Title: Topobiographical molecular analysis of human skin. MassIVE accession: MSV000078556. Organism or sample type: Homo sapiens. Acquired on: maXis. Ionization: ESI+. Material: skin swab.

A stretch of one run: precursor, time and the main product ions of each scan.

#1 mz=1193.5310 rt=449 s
413.184 ... 100, 803.382 ... 45, 273.027 ... 34, 804.385 ... 24, 414.187 ... 19, 805.388 ... 6, 274.030 ... 4, 415.190 ... 3

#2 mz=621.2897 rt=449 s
233.078 ... 100, 105.033 ... 81, 177.089 ... 80, 417.189 ... 74, 178.095 ... 37, 295.145 ... 30, 377.193 ... 27, 413.186 ... 23, 129.051 ... 19, 251.049 ... 19, 379.195 ... 19, 111.042 ... 18, 399.174 ... 18, 419.189 ... 18, 255.151 ... 17, 201.113 ... 17, 619.407 ... 16, 101.058 ... 13, 234.087 ... 12, 418.188 ... 12, 588.412 ... 12, 106.034 ... 11, 481.152 ... 11, 212.961 ... 11, 339.163 ... 11, 457.300 ... 11, 576.424 ... 11, 123.041 ... 11, 243.142 ... 11, 297.163 ... 11, 321.110 ... 11, 391.207 ... 11, 445.352 ... 11, 619.303 ... 11, 109.096 ... 10, 251.235 ... 10

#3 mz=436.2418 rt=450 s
251.044 ... 100, 252.048 ... 32, 391.197 ... 10, 233.033 ... 9, 155.008 ... 7, 153.065 ... 6, 269.054 ... 6, 175.017 ... 5, 215.027 ... 5, 152.060 ... 5, 136.999 ... 4, 94.949 ... 4, 253.048 ... 4, 191.132 ... 4, 129.058 ... 4, 129.008 ... 3, 135.117 ... 3, 195.120 ... 3, 250.869 ... 3, 299.217 ... 3, 111.055 ... 3, 163.079 ... 3, 169.100 ... 3, 227.127 ... 3, 227.163 ... 3, 405.115 ... 3, 109.003 ... 3, 156.998 ... 3, 245.220 ... 3, 254.053 ... 3, 313.260 ... 3, 143.108 ... 3, 239.157 ... 3, 376.333 ... 3, 134.091 ... 3, 154.077 ... 3

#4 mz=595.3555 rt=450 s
177.089 ... 100, 377.193 ... 55, 328.186 ... 33, 401.212 ... 30, 473.269 ... 27, 111.043 ... 25, 201.112 ... 23, 273.167 ... 22, 105.032 ... 20, 402.218 ... 14, 183.100 ... 14, 109.103 ... 11, 228.135 ... 10, 123.040 ... 10, 428.746 ... 10, 328.689 ... 9, 101.060 ... 9, 178.094 ... 8, 202.111 ... 7, 251.039 ... 6, 328.253 ... 6, 430.373 ... 6, 578.507 ... 5, 106.073 ... 5, 259.091 ... 5, 265.083 ... 5, 403.212 ... 5, 128.079 ... 5, 411.365 ... 5, 422.059 ... 5, 575.519 ... 5, 215.116 ... 5, 528.275 ... 5, 528.825 ... 5, 137.033 ... 5, 215.020 ... 5

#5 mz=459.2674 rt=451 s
319.130 ... 100, 145.120 ... 29, 175.015 ... 17, 457.354 ... 16, 320.128 ... 13, 146.122 ... 11, 201.030 ... 9, 217.034 ... 9, 199.025 ... 8, 263.063 ... 7, 127.033 ... 6, 258.071 ... 6, 231.072 ... 5, 255.090 ... 5, 105.034 ... 5, 169.082 ... 5, 203.014 ... 5, 289.954 ... 5, 425.317 ... 5, 198.133 ... 5, 251.058 ... 5, 228.063 ... 5, 433.197 ... 5, 456.352 ... 5, 139.997 ... 5, 157.008 ... 5, 176.013 ... 5, 319.381 ... 5, 419.177 ... 5, 91.050 ... 4, 174.836 ... 4, 211.145 ... 4, 298.253 ... 4, 329.153 ... 4, 347.084 ... 4, 416.195 ... 4

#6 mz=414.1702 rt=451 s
273.027 ... 100, 274.030 ... 20, 275.035 ... 6, 291.035 ... 6, 393.344 ... 5, 199.130 ... 4, 412.361 ... 4, 292.039 ... 4, 205.122 ... 3, 234.031 ... 3, 394.401 ... 3, 235.027 ... 3, 293.054 ... 3, 221.221 ... 3, 272.989 ... 3, 284.259 ... 3, 177.089 ... 3, 178.092 ... 3, 227.097 ... 3, 274.192 ... 3, 228.129 ... 3, 106.073 ... 3, 384.367 ... 3, 411.311 ... 3, 171.061 ... 3, 254.063 ... 3, 270.066 ... 3, 398.321 ... 3, 409.002 ... 3, 395.398 ... 2

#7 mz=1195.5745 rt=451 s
413.183 ... 100, 803.381 ... 35, 273.027 ... 24, 414.186 ... 22, 804.383 ... 19, 177.089 ... 6, 201.110 ... 5, 805.385 ... 5, 377.193 ... 5, 274.030 ... 4, 415.189 ... 4, 273.168 ... 3, 401.216 ... 2

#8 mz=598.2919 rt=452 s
595.381 ... 100, 377.193 ... 81, 177.089 ... 73, 596.385 ... 56, 201.111 ... 27, 401.215 ... 20, 273.167 ... 18, 178.093 ... 17, 378.197 ... 16, 105.031 ... 14, 111.044 ... 12, 328.187 ... 8, 437.243 ... 8, 228.131 ... 7, 473.270 ... 5, 203.122 ... 5, 477.291 ... 5, 255.154 ... 5, 123.045 ... 4, 428.237 ... 4, 528.295 ... 4, 137.034 ... 4, 183.101 ... 4, 379.200 ... 4, 202.113 ... 4, 405.239 ... 4, 437.747 ... 4, 577.299 ... 4, 402.218 ... 4, 395.366 ... 4, 406.239 ... 3, 474.275 ... 3, 323.150 ... 3, 391.210 ... 3, 256.165 ... 3, 473.226 ... 3

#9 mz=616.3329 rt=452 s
377.193 ... 100, 177.088 ... 54, 378.196 ... 26, 105.032 ... 19, 111.043 ... 14, 178.093 ... 11, 599.333 ... 8, 123.042 ... 8, 201.106 ... 7, 477.294 ... 6, 405.236 ... 5, 265.082 ... 5, 106.035 ... 5, 379.201 ... 4, 600.335 ... 4, 277.191 ... 4, 601.333 ... 3, 613.356 ... 3, 155.048 ... 3, 500.744 ... 3, 401.213 ... 3, 251.043 ... 3, 266.080 ... 3, 459.185 ... 3, 255.156 ... 3, 101.060 ... 3, 548.795 ... 3, 391.199 ... 3, 413.180 ... 3, 274.167 ... 3, 195.111 ... 2, 179.099 ... 2, 137.038 ... 2, 352.722 ... 2, 498.774 ... 2, 613.478 ... 2

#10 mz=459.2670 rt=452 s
319.129 ... 100, 145.121 ... 67, 175.015 ... 16, 320.133 ... 16, 457.255 ... 12, 457.349 ... 12, 263.066 ... 11, 415.186 ... 6, 146.125 ... 5, 251.044 ... 4, 403.225 ... 4, 305.248 ... 4, 427.338 ... 4, 245.055 ... 3, 219.042 ... 3, 457.294 ... 3, 321.127 ... 3, 416.209 ... 3, 201.028 ... 3, 89.060 ... 2, 265.071 ... 2, 311.054 ... 2, 425.345 ... 2, 356.064 ... 2, 262.260 ... 2, 391.187 ... 2, 121.099 ... 2, 344.227 ... 2, 95.044 ... 2, 307.017 ... 2, 325.198 ... 2

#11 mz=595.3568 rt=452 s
377.192 ... 100, 177.091 ... 33, 105.032 ... 26, 273.171 ... 25, 405.234 ... 20, 575.399 ... 18, 557.396 ... 15, 201.110 ... 12, 121.101 ... 12, 391.204 ... 12, 255.157 ... 11, 477.304 ... 11, 295.697 ... 11, 193.089 ... 10, 206.097 ... 10, 297.238 ... 10, 399.218 ... 10, 219.129 ... 10, 328.687 ... 10, 428.738 ... 10, 429.246 ... 10, 117.085 ... 10, 175.015 ... 10, 183.096 ... 10, 367.248 ... 10, 401.214 ... 10, 343.173 ... 9, 344.153 ... 9, 469.242 ... 9, 581.552 ... 9, 593.445 ... 9, 179.097 ... 9, 205.134 ... 9, 279.219 ... 9, 325.008 ... 9, 329.190 ... 9

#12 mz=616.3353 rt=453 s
377.193 ... 100, 177.089 ... 37, 378.195 ... 26, 105.033 ... 23, 599.333 ... 17, 405.236 ... 8, 600.335 ... 7, 477.293 ... 7, 178.096 ... 6, 123.043 ... 6, 137.033 ... 5, 111.042 ... 5, 478.294 ... 5, 251.042 ... 4, 265.079 ... 4, 183.099 ... 3, 325.193 ... 3, 147.076 ... 3, 391.199 ... 3, 107.038 ... 3, 307.190 ... 3, 106.032 ... 3, 555.408 ... 3, 613.321 ... 3, 243.086 ... 3, 427.304 ... 3, 478.335 ... 3, 223.129 ... 2, 277.191 ... 2, 529.070 ... 2, 225.110 ... 2, 328.177 ... 2, 438.763 ... 2, 575.140 ... 2, 597.434 ... 2, 202.112 ... 2

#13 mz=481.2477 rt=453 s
341.110 ... 100, 251.046 ... 46, 196.994 ... 39, 152.060 ... 36, 341.146 ... 34, 479.384 ... 30, 466.383 ... 27, 97.066 ... 26, 342.115 ... 26, 108.081 ... 25, 127.147 ... 25, 138.096 ... 24, 329.280 ... 24, 93.066 ... 23, 211.137 ... 23, 98.094 ... 22, 137.989 ... 22, 205.088 ... 22, 297.018 ... 22, 461.685 ... 22, 109.061 ... 21, 185.115 ... 21, 345.205 ... 21, 467.358 ... 21, 103.056 ... 20, 141.110 ... 20, 207.032 ... 20, 239.141 ... 20, 281.159 ... 20, 327.285 ... 20, 143.079 ... 19, 301.079 ... 19, 461.290 ... 19, 467.395 ... 19, 179.065 ... 18, 242.817 ... 18

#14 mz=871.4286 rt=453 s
481.266 ... 100, 341.111 ... 32, 482.269 ... 26, 185.112 ... 13, 483.380 ... 8, 342.115 ... 7, 460.286 ... 4, 459.283 ... 4, 413.187 ... 4, 483.274 ... 4, 479.337 ... 3, 251.043 ... 3, 196.994 ... 3, 191.007 ... 3, 247.068 ... 2, 484.382 ... 2, 559.287 ... 2, 343.113 ... 2, 252.046 ... 2

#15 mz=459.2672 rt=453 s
319.128 ... 100, 145.120 ... 74, 457.252 ... 42, 320.131 ... 29, 175.014 ... 22, 457.300 ... 12, 89.059 ... 11, 263.066 ... 8, 146.124 ... 8, 245.055 ... 5, 321.134 ... 4, 415.190 ... 4, 368.319 ... 4, 441.332 ... 4, 457.350 ... 4, 185.130 ... 3, 285.180 ... 3, 201.030 ... 3, 139.109 ... 3, 215.126 ... 3, 402.354 ... 3, 113.109 ... 3, 141.046 ... 3, 147.123 ... 3, 160.082 ... 3, 176.029 ... 3, 219.032 ... 3, 310.223 ... 3, 362.357 ... 3, 425.353 ... 3, 171.118 ... 3, 193.022 ... 3, 261.259 ... 3, 264.065 ... 3, 115.054 ... 2, 141.159 ... 2

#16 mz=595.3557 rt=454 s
377.193 ... 100, 593.375 ... 79, 177.089 ... 60, 163.070 ... 49, 141.105 ... 45, 105.033 ... 44, 205.125 ... 38, 341.268 ... 34, 301.191 ... 28, 195.211 ... 26, 307.170 ... 26, 330.233 ... 26, 521.404 ... 26, 535.312 ... 26, 537.467 ... 26, 221.138 ... 25, 298.265 ... 25, 495.412 ... 25, 552.439 ... 25, 197.012 ... 24, 251.127 ... 24, 297.210 ... 24, 107.091 ... 23, 178.092 ... 23, 284.258 ... 23, 379.274 ... 23, 438.930 ... 23, 465.323 ... 23, 565.639 ... 23, 592.191 ... 23, 102.060 ... 22, 321.102 ... 22, 337.113 ... 22, 365.124 ... 22, 391.340 ... 22, 111.043 ... 21

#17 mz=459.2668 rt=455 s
319.128 ... 100, 145.121 ... 70, 457.256 ... 20, 175.012 ... 19, 320.132 ... 18, 146.124 ... 12, 263.065 ... 12, 89.058 ... 8, 457.299 ... 7, 139.088 ... 7, 457.365 ... 6, 177.019 ... 6, 321.129 ... 6, 201.116 ... 6, 264.067 ... 6, 395.330 ... 6, 249.033 ... 5, 121.063 ... 5, 125.095 ... 5, 161.130 ... 5, 176.027 ... 5, 217.153 ... 5, 217.194 ... 5, 315.170 ... 5, 416.295 ... 5, 143.110 ... 5, 308.262 ... 5, 387.202 ... 5, 210.118 ... 5, 219.032 ... 5, 241.205 ... 5, 329.212 ... 5, 337.108 ... 5, 110.980 ... 5, 133.089 ... 5, 154.008 ... 5

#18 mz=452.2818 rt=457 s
177.090 ... 100, 105.032 ... 18, 313.236 ... 13, 178.092 ... 10, 129.052 ... 9, 413.183 ... 5, 314.239 ... 3, 111.042 ... 3, 123.042 ... 3, 241.177 ... 2, 201.114 ... 2

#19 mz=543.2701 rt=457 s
385.121 ... 100, 527.369 ... 73, 177.090 ... 38, 200.167 ... 24, 135.081 ... 23, 387.214 ... 22, 386.111 ... 19, 199.172 ... 19, 146.122 ... 18, 145.122 ... 18, 178.090 ... 15, 291.077 ... 15, 540.397 ... 15, 439.323 ... 15, 528.375 ... 14, 457.258 ... 13, 105.032 ... 12, 523.414 ... 12, 455.316 ... 12, 426.339 ... 12, 484.284 ... 12, 498.488 ... 12, 248.904 ... 11, 397.254 ... 11, 415.257 ... 11, 425.343 ... 11, 458.251 ... 11, 141.036 ... 11, 141.111 ... 11, 525.269 ... 11, 89.061 ... 10, 95.046 ... 10, 401.273 ... 10, 105.064 ... 10, 170.053 ... 10, 197.031 ... 10

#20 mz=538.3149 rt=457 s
199.167 ... 100, 177.090 ... 53, 399.273 ... 21, 377.192 ... 20, 200.170 ... 17, 105.032 ... 16, 178.093 ... 10, 385.116 ... 8, 400.273 ... 8, 123.044 ... 6, 378.199 ... 4, 145.119 ... 4, 179.094 ... 3, 444.235 ... 3, 106.037 ... 3, 354.801 ... 3, 255.157 ... 2, 378.275 ... 2, 383.268 ... 2, 201.170 ... 2, 107.036 ... 2, 115.076 ... 2, 186.988 ... 2, 522.321 ... 2, 113.103 ... 2, 314.274 ... 2, 327.198 ... 2, 457.231 ... 2, 128.111 ... 2, 171.104 ... 2, 179.036 ... 2, 325.191 ... 2, 450.290 ... 2

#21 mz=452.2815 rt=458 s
177.145 ... 100, 313.335 ... 12, 105.065 ... 12, 178.150 ... 11, 413.314 ... 10, 129.093 ... 8, 251.124 ... 5, 201.176 ... 3, 123.082 ... 3, 241.258 ... 2, 106.069 ... 2

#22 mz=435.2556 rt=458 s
177.146 ... 100, 105.066 ... 24, 313.334 ... 17, 251.125 ... 16, 178.150 ... 11, 111.076 ... 11, 137.040 ... 11, 314.340 ... 7, 129.094 ... 7, 123.081 ... 5, 367.322 ... 4, 101.092 ... 4, 161.189 ... 3, 143.144 ... 3, 313.264 ... 3, 433.446 ... 3, 106.071 ... 3, 129.112 ... 3, 179.152 ... 3, 253.235 ... 3, 390.085 ... 3, 211.181 ... 3, 252.127 ... 3, 367.376 ... 3, 397.327 ... 3, 103.085 ... 3, 111.117 ... 3, 138.046 ... 3, 195.156 ... 3, 201.173 ... 3, 347.298 ... 3, 107.121 ... 3, 175.078 ... 3, 248.291 ... 3, 254.127 ... 3, 345.314 ... 3

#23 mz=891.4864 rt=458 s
457.397 ... 100, 458.402 ... 26, 365.247 ... 20, 535.500 ... 13, 331.323 ... 10, 499.532 ... 8, 536.515 ... 8, 175.073 ... 7, 459.402 ... 7, 271.294 ... 6, 121.104 ... 6, 209.191 ... 6, 283.253 ... 6, 371.151 ... 6, 492.505 ... 5, 502.494 ... 5, 551.601 ... 5, 637.524 ... 5, 111.078 ... 5, 310.280 ... 5, 385.327 ... 5, 623.666 ... 5, 806.597 ... 5, 105.064 ... 5, 171.169 ... 5, 183.152 ... 5, 415.385 ... 5, 499.413 ... 5, 543.560 ... 5, 798.621 ... 5, 251.166 ... 5, 345.241 ... 5, 501.504 ... 5, 549.436 ... 5, 567.631 ... 5, 638.559 ... 5

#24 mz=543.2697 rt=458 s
385.240 ... 100, 527.533 ... 37, 135.120 ... 33, 386.245 ... 29, 107.081 ... 25, 528.536 ... 21, 387.334 ... 13, 133.144 ... 12, 191.234 ... 12, 525.435 ... 11, 145.167 ... 10, 141.156 ... 10, 225.149 ... 10, 387.262 ... 10, 529.529 ... 8, 313.371 ... 8, 540.571 ... 8, 493.493 ... 8, 541.446 ... 8, 291.171 ... 7, 314.381 ... 7, 311.243 ... 6, 387.438 ... 6, 526.588 ... 6, 167.158 ... 6, 326.062 ... 6, 510.559 ... 6, 151.124 ... 6, 175.199 ... 6, 200.230 ... 6, 221.176 ... 6, 294.827 ... 6, 507.529 ... 6, 523.561 ... 6, 95.076 ... 6, 199.143 ... 6

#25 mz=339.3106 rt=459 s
337.210 ... 100, 337.337 ... 7, 177.218 ... 6, 125.134 ... 5, 275.341 ... 5, 139.154 ... 5, 167.195 ... 4, 181.216 ... 4, 251.310 ... 4, 105.061 ... 3, 195.234 ... 3, 298.364 ... 3, 151.192 ... 3, 228.964 ... 3, 91.081 ... 3, 111.151 ... 3, 123.160 ... 3, 135.159 ... 3, 179.140 ... 3, 276.343 ... 3, 337.167 ... 3, 276.249 ... 2, 321.332 ... 2, 323.384 ... 2, 95.115 ... 2, 171.193 ... 2, 199.234 ... 2, 205.255 ... 2, 294.831 ... 2, 331.304 ... 2, 335.326 ... 2, 109.135 ... 2, 301.304 ... 2, 337.412 ... 2

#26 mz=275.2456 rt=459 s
103.108 ... 100, 173.206 ... 80, 125.136 ... 77, 149.175 ... 61, 219.275 ... 51, 123.154 ... 42, 117.125 ... 41, 131.145 ... 41, 215.267 ... 38, 115.108 ... 36, 237.294 ... 36, 159.186 ... 34, 191.227 ... 34, 89.086 ... 32, 101.091 ... 32, 177.202 ... 32, 201.245 ... 32, 111.116 ... 31, 129.130 ... 31, 233.284 ... 31, 97.092 ... 30, 104.998 ... 30, 167.191 ... 30, 210.176 ... 30, 107.120 ... 28, 193.150 ... 28, 103.083 ... 27, 121.137 ... 27, 97.130 ... 26, 135.156 ... 26, 139.159 ... 26, 164.199 ... 26, 187.229 ... 26, 192.228 ... 26, 163.198 ... 24, 174.212 ... 22

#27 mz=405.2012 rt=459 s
251.124 ... 100, 252.129 ... 17, 152.110 ... 9, 153.115 ... 4, 365.249 ... 4, 175.067 ... 4, 269.140 ... 4, 233.108 ... 3, 253.130 ... 2

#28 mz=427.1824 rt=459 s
273.114 ... 100, 274.116 ... 16, 425.497 ... 15, 425.411 ... 14, 425.460 ... 12, 424.451 ... 10, 253.132 ... 9, 251.121 ... 8, 203.102 ... 7, 299.370 ... 7, 291.125 ... 7, 159.160 ... 6, 177.219 ... 6, 195.186 ... 6, 258.220 ... 6, 292.139 ... 6, 330.403 ... 6, 107.117 ... 6, 109.100 ... 6, 129.090 ... 6, 129.128 ... 6, 163.199 ... 6, 217.266 ... 6, 237.240 ... 6, 255.206 ... 6, 276.129 ... 6, 287.353 ... 6, 299.276 ... 6, 407.359 ... 6, 130.122 ... 6, 145.144 ... 6, 176.198 ... 6, 203.241 ... 6, 221.114 ... 6, 283.346 ... 6, 319.318 ... 6

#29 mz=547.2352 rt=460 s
527.536 ... 100, 141.157 ... 85, 145.165 ... 60, 142.159 ... 52, 528.537 ... 46, 311.239 ... 30, 387.331 ... 30, 225.146 ... 29, 183.197 ... 27, 265.161 ... 26, 313.309 ... 25, 545.512 ... 25, 544.554 ... 24, 243.157 ... 23, 407.230 ... 23, 387.243 ... 22, 383.373 ... 21, 259.243 ... 19, 97.134 ... 18, 208.134 ... 18, 391.267 ... 18, 151.122 ... 17, 165.039 ... 17, 328.285 ... 17, 146.138 ... 16, 177.181 ... 16, 189.221 ... 16, 226.147 ... 16, 304.364 ... 16, 495.529 ... 16, 147.101 ... 16, 195.162 ... 16, 295.294 ... 16, 476.279 ... 16, 507.508 ... 16, 113.122 ... 15

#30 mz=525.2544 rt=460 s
385.239 ... 100, 135.122 ... 38, 107.082 ... 28, 145.168 ... 27, 386.241 ... 26, 523.527 ... 16, 291.166 ... 16, 522.379 ... 14, 485.512 ... 12, 136.126 ... 11, 486.523 ... 10, 185.213 ... 9, 211.194 ... 9, 251.127 ... 8, 193.180 ... 7, 284.349 ... 7, 522.532 ... 7, 383.374 ... 7, 403.256 ... 7, 292.170 ... 6, 201.185 ... 6, 481.485 ... 6, 93.102 ... 5, 95.079 ... 5, 493.500 ... 5, 108.084 ... 5, 215.126 ... 5, 195.128 ... 5, 115.114 ... 4, 121.102 ... 4, 155.150 ... 4, 223.158 ... 4, 243.179 ... 4, 313.362 ... 4, 365.259 ... 4, 489.436 ... 4

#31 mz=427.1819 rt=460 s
273.114 ... 100, 425.420 ... 22, 253.134 ... 20, 274.114 ... 13, 331.317 ... 12, 125.099 ... 11, 307.354 ... 11, 407.488 ... 11, 234.254 ... 10, 199.207 ... 10, 410.476 ... 10, 175.070 ... 9, 245.305 ... 9, 425.473 ... 9, 135.160 ... 9, 173.186 ... 9, 186.183 ... 9, 204.100 ... 9, 269.263 ... 9, 275.135 ... 9, 291.124 ... 9, 322.731 ... 9, 334.878 ... 9, 186.134 ... 9, 293.149 ... 9, 269.155 ... 8, 277.187 ... 8, 283.259 ... 8, 313.386 ... 8, 348.406 ... 8, 119.121 ... 8, 158.146 ... 8, 192.205 ... 8, 187.172 ... 7, 196.187 ... 7, 227.249 ... 7

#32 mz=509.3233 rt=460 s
177.145 ... 100, 493.562 ... 70, 105.064 ... 35, 283.260 ... 33, 178.152 ... 29, 493.505 ... 22, 507.482 ... 21, 151.195 ... 19, 114.929 ... 17, 177.177 ... 17, 210.179 ... 16, 381.425 ... 16, 284.267 ... 16, 133.126 ... 15, 223.277 ... 15, 125.133 ... 14, 277.307 ... 14, 333.395 ... 14, 453.484 ... 14, 491.414 ... 14, 137.174 ... 14, 179.065 ... 14, 494.570 ... 14, 507.514 ... 14, 131.028 ... 13, 163.194 ... 13, 225.887 ... 13, 227.195 ... 13, 297.304 ... 13, 351.311 ... 13, 427.467 ... 13, 448.476 ... 13, 250.180 ... 12, 252.279 ... 12, 331.299 ... 12, 365.259 ... 12

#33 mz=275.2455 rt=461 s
103.106 ... 100, 125.135 ... 75, 239.238 ... 58, 163.196 ... 50, 135.160 ... 48, 256.147 ... 46, 215.090 ... 44, 155.134 ... 40, 111.149 ... 38, 117.125 ... 38, 187.226 ... 38, 259.322 ... 38, 150.179 ... 37, 211.209 ... 37, 237.292 ... 35, 177.217 ... 31, 219.277 ... 31

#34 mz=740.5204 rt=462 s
337.313 ... 100, 723.987 ... 77, 338.313 ... 38, 724.984 ... 31, 153.186 ... 22, 177.205 ... 20, 284.290 ... 20, 252.207 ... 19, 112.119 ... 18, 129.137 ... 18, 178.204 ... 18, 251.200 ... 18, 149.149 ... 17, 469.552 ... 17, 478.484 ... 17, 589.784 ... 17, 161.164 ... 16, 201.240 ... 16, 486.684 ... 16, 405.486 ... 15, 601.706 ... 15, 680.884 ... 15, 234.191 ... 14, 240.845 ... 14, 289.305 ... 14, 377.435 ... 14, 401.464 ... 14, 656.916 ... 14, 577.656 ... 11

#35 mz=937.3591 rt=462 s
177.202 ... 100, 478.487 ... 78, 935.248 ... 57, 183.217 ... 55, 437.479 ... 55, 577.693 ... 55, 478.995 ... 51, 147.173 ... 47, 288.767 ... 47, 926.607 ... 47, 405.474 ... 45, 476.976 ... 45, 101.120 ... 43, 137.082 ... 43, 485.987 ... 43, 273.236 ... 41, 394.306 ... 41, 479.485 ... 41, 105.098 ... 39

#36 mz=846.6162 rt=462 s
830.152 ... 100, 832.156 ... 97, 599.809 ... 88, 808.472 ... 76, 232.286 ... 73, 442.694 ... 67, 722.967 ... 67, 129.146 ... 64, 215.185 ... 64, 405.478 ... 64, 793.081 ... 64, 844.615 ... 64, 177.204 ... 58, 481.656 ... 58, 645.876 ... 58, 831.141 ... 58

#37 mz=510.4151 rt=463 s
493.719 ... 100, 177.201 ... 74, 283.348 ... 30, 266.306 ... 23, 105.101 ... 20, 494.722 ... 20, 177.220 ... 18, 248.283 ... 17, 178.208 ... 16, 231.269 ... 14, 133.167 ... 11, 233.224 ... 10, 388.147 ... 10, 469.496 ... 10, 179.233 ... 9, 202.245 ... 9, 99.102 ... 9, 197.120 ... 9, 225.264 ... 9, 250.290 ... 9, 475.696 ... 9, 105.137 ... 9, 163.208 ... 9, 243.298 ... 9, 249.285 ... 9, 281.310 ... 9, 203.247 ... 8, 495.730 ... 8, 123.120 ... 8, 372.456 ... 8

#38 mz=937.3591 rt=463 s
479.481 ... 100, 201.237 ... 96, 177.202 ... 93, 568.189 ... 93, 195.234 ... 89, 229.063 ... 89, 230.263 ... 89, 384.403 ... 89, 107.136 ... 85, 479.978 ... 85, 531.722 ... 85, 643.226 ... 85, 133.177 ... 81, 325.195 ... 81, 509.662 ... 81, 667.264 ... 81, 680.879 ... 81, 476.698 ... 78, 562.741 ... 78, 612.609 ... 78, 162.170 ... 74, 209.188 ... 74, 239.202 ... 74, 598.763 ... 74, 217.240 ... 70, 376.462 ... 70, 485.505 ... 70, 576.615 ... 70, 937.348 ... 70

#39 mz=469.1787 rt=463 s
449.664 ... 100, 466.703 ... 66, 450.669 ... 60, 177.201 ... 53, 427.467 ... 52, 105.099 ... 29, 451.673 ... 17, 428.473 ... 16, 439.447 ... 10, 239.298 ... 9, 239.207 ... 7, 133.166 ... 6, 379.332 ... 6, 187.146 ... 5, 401.464 ... 5, 320.746 ... 5, 328.402 ... 5, 398.477 ... 5, 408.448 ... 5, 401.950 ... 5, 457.459 ... 5, 175.125 ... 5, 257.231 ... 5, 151.191 ... 4, 183.217 ... 4, 252.202 ... 4

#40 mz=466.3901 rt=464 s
449.666 ... 100, 239.298 ... 44, 427.470 ... 26, 450.669 ... 19, 133.169 ... 16, 177.203 ... 12, 251.203 ... 11, 451.676 ... 8, 105.098 ... 8, 428.475 ... 8, 177.224 ... 7, 240.299 ... 7, 178.226 ... 6, 171.187 ... 5, 195.244 ... 5, 323.349 ... 5, 188.150 ... 4, 463.534 ... 4, 221.278 ... 4, 129.137 ... 3, 310.973 ... 3, 317.832 ... 3, 382.441 ... 3, 459.838 ... 3, 89.114 ... 3, 104.124 ... 3, 229.145 ... 3, 252.207 ... 3, 452.663 ... 3
